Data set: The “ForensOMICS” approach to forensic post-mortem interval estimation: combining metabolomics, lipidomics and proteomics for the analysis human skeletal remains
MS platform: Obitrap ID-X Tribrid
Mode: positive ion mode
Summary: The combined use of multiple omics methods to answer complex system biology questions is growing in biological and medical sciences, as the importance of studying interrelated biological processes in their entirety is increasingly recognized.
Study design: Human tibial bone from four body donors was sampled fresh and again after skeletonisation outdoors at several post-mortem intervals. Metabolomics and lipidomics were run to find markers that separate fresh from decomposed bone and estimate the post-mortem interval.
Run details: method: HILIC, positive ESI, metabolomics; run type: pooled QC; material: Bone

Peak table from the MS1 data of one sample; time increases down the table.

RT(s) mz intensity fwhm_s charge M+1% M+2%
138 229.1906 5.9e4 5 - - -
138 490.3217 5.6e4 5 - - -
139 228.2682 3.5e5 3 - - -
139 740.1760 2.4e5 6 - - -
139 366.2259 1.6e5 5 - - -
139 784.5341 9.0e4 9 - - -
139 555.8545 8.8e4 15 - - -
139 350.2325 7.7e4 5 - - -
139 139.0863 6.0e4 9 - - -
139 753.8481 3.8e5 5 3 106 -
139 173.4596 2.6e5 2 - - -
139 569.8946 2.0e5 6 2 67 -
139 570.1453 1.7e5 5 - - -
139 558.8876 1.7e5 6 2 56 -
139 257.1743 1.3e5 6 - - -
139 514.3897 9.6e4 14 - - -
139 656.5298 9.0e4 24 - - -
139 842.5751 8.0e4 3 - - -
139 124.0867 6.0e4 15 - - -
139 237.0842 5.6e4 5 - - -
140 448.3420 1.1e5 5 - - -
140 311.2058 8.8e4 5 - - -
140 149.0230 8.5e4 21 - - -
140 275.1384 8.0e4 3 - - -
140 452.3944 6.8e4 20 - - -
140 184.9852 6.3e4 16 - - -
140 365.2800 1.6e5 4 - - -
140 400.3784 1.4e5 4 - - -
140 430.2986 1.1e5 3 - - -
140 213.1230 1.0e5 15 - - -
140 183.1125 9.7e4 5 - - -
140 199.1074 8.5e4 6 - - -
140 256.1903 8.2e4 6 - - -
140 296.1832 7.4e4 5 - - -
141 729.8295 3.8e5 5 3 135 -
141 434.3263 3.3e5 4 - - -
141 273.1441 2.5e5 4 - - -
141 362.3053 2.4e5 3 1 30 -
141 382.3319 2.4e5 9 1 25 -
141 580.9010 2.3e5 3 2 70 -
141 336.2529 2.1e5 4 - - -
141 398.2902 2.1e5 8 - - -
141 383.2908 2.0e5 4 - - -
141 295.1260 1.9e5 4 - - -
141 768.5237 1.9e5 5 3 142 -
141 581.1517 1.8e5 5 - - -
141 368.3161 1.8e5 9 - - -
141 295.1512 1.5e5 9 - - -
141 219.1739 1.5e5 5 - - -
141 227.1386 1.5e5 13 - - -
141 526.4307 1.4e5 29 - - -
141 264.2316 1.4e5 3 - - -
141 275.1849 1.3e5 7 - - -
141 721.5061 1.3e5 12 1 41 -
141 745.1727 1.3e5 3 - - -
141 215.1022 1.3e5 6 - - -
141 611.7544 1.2e5 3 - - -
141 274.2009 1.2e5 5 - - -
141 638.9719 1.2e5 9 - - -
141 572.9325 1.1e5 10 - - -
141 735.0218 1.1e5 7 - - -
141 713.0087 1.0e5 19 - - -
141 412.3422 9.6e4 10 - - -
141 128.0703 9.6e4 8 - - -
141 815.0762 9.5e4 15 - - -
141 518.4197 9.4e4 4 - - -
141 690.9958 9.2e4 17 - - -
141 412.3059 9.1e4 5 - - -
141 508.4566 8.9e4 23 - - -
141 322.2371 8.8e4 5 - - -
141 255.1335 8.5e4 4 - - -
141 251.1848 8.4e4 19 - - -
141 524.4515 8.4e4 11 - - -
141 346.2767 8.1e4 20 - - -
141 401.2621 8.0e4 4 - - -
141 255.1586 7.1e4 12 - - -
141 567.0265 6.8e4 5 - - -
141 405.2724 6.6e4 3 - - -
141 301.2157 6.3e4 4 - - -
141 356.3521 5.9e4 5 - - -
141 166.0860 5.6e4 6 - - -
141 174.0758 5.5e4 4 - - -
141 187.1260 5.2e4 3 - - -
142 258.1696 1.6e5 5 - - -
142 239.1638 1.6e5 9 - - -
142 551.8804 9.2e4 5 - - -
142 591.9076 1.4e5 4 - - -
142 783.1988 1.2e5 6 3 128 -
142 251.1366 1.0e5 8 - - -
142 364.1865 9.3e4 3 - - -
142 533.3404 7.8e4 12 - - -
143 459.4885 1.5e5 4 - - -
143 229.1543 1.1e5 8 - - -
143 563.1371 1.0e5 6 - - -
143 153.0908 9.8e4 5 - - -
143 129.1019 8.8e4 6 - - -
143 152.1067 8.6e4 5 - - -
143 428.2831 7.3e4 2 - - -
143 211.1437 5.0e4 6 - - -
143 240.1226 2.7e5 7 - - -
143 592.1584 1.6e5 4 - - -
143 372.3476 1.3e5 4 - - -
143 188.1278 1.2e5 5 - - -
143 744.5046 1.2e5 6 3 125 -
143 142.1224 1.2e5 5 - - -
143 384.3476 9.6e4 5 - - -
143 348.2896 8.4e4 4 - - -
143 603.4158 8.3e4 5 - - -
143 581.7017 7.8e4 12 - - -
143 759.8484 7.1e4 4 - - -
143 221.1532 6.7e4 5 - - -
143 540.4463 6.0e4 16 - - -
143 634.0877 5.8e4 2 - - -
143 250.1434 5.1e4 4 - - -
144 340.1965 1.8e5 3 - - -
144 603.1647 1.8e5 2 - - -
144 220.1328 1.8e5 5 - - -
144 797.8734 9.9e4 5 - - -
144 478.9746 9.8e4 14 - - -
144 562.8862 9.6e4 5 - - -
144 745.5070 8.8e4 2 - - -
144 573.8925 7.8e4 4 - - -
144 681.1392 7.4e4 7 - - -
144 538.3445 6.9e4 9 - - -
144 537.5350 6.6e4 21 - - -
144 568.4776 6.6e4 14 - - -
144 624.9568 6.2e4 10 - - -
144 123.1166 5.5e4 6 - - -
145 173.4583 3.3e5 2 - - -
145 443.2328 1.7e5 4 - - -
145 759.1792 1.4e5 4 3 76 -
145 797.4969 1.2e5 8 - - -
145 731.9596 1.2e5 14 - - -
145 242.1747 1.2e5 5 - - -
145 574.1442 1.1e5 3 - - -
145 555.3528 1.1e5 24 - - -
145 282.1674 1.1e5 5 - - -
145 489.3141 1.0e5 8 - - -
145 536.4026 1.0e5 15 - - -
145 585.1501 1.0e5 4 - - -
145 368.2416 1.0e5 5 - - -
145 574.3951 9.9e4 5 - - -
145 252.1204 9.6e4 3 - - -
145 798.5450 9.1e4 3 - - -
145 565.3595 6.6e4 11 - - -
145 260.1851 6.3e4 6 - - -
145 556.4409 6.0e4 8 - - -
145 436.3996 5.7e4 9 - - -
145 442.3889 5.2e4 4 - - -
145 584.8994 5.1e4 4 - - -
145 346.2587 1.2e5 4 - - -
146 504.4045 1.3e5 5 - - -
146 402.2675 9.8e4 3 - - -
146 603.4445 9.8e4 9 - - -
146 614.1716 8.9e4 5 - - -
146 424.3634 7.6e4 13 - - -
146 127.0499 6.6e4 6 - - -
146 294.1307 3.0e5 6 - - -
146 272.1488 2.3e5 9 1 15 -
146 189.0940 1.2e5 5 - - -
146 596.7120 7.9e4 8 - - -
146 228.2682 7.1e4 5 - - -
146 585.4014 6.6e4 5 - - -
146 564.0708 6.6e4 9 - - -
146 271.1284 6.3e4 4 - - -
148 306.2059 2.6e5 8 - - -
148 492.8161 5.8e4 4 - - -
148 528.4056 1.3e5 13 - - -
148 137.0706 9.9e4 10 - - -
148 567.3609 9.0e4 11 - - -
148 754.4738 7.9e4 8 - - -
148 646.9694 6.7e4 10 - - -
148 231.1198 6.6e4 5 - - -
148 440.3481 6.3e4 3 - - -
148 653.4171 5.7e4 9 - - -
148 644.4082 5.7e4 9 - - -
148 437.2356 5.6e4 3 - - -
149 209.1379 1.9e5 8 - - -
149 523.3350 1.3e5 6 - - -
149 412.3058 9.8e4 5 - - -
149 195.1125 5.5e4 7 - - -
149 281.1472 5.4e4 6 - - -
149 186.2212 1.4e5 5 - - -
149 596.3772 7.8e4 11 - - -
149 490.3888 7.7e4 5 - - -
149 642.4447 7.0e4 6 - - -
149 503.3114 6.7e4 5 - - -
149 700.8128 6.7e4 5 - - -
149 525.3247 6.4e4 3 - - -
149 671.1273 6.4e4 4 - - -
149 350.2326 6.1e4 7 - - -
149 732.4602 5.9e4 8 - - -
149 274.2736 5.3e4 8 - - -
150 578.7464 5.2e4 8 - - -
151 494.8115 2.5e5 5 - - -
151 453.7850 7.1e4 5 - - -
151 425.3110 6.0e4 9 - - -
151 253.1641 1.5e5 7 - - -
151 438.3324 9.7e4 4 - - -
151 506.3921 8.6e4 5 - - -
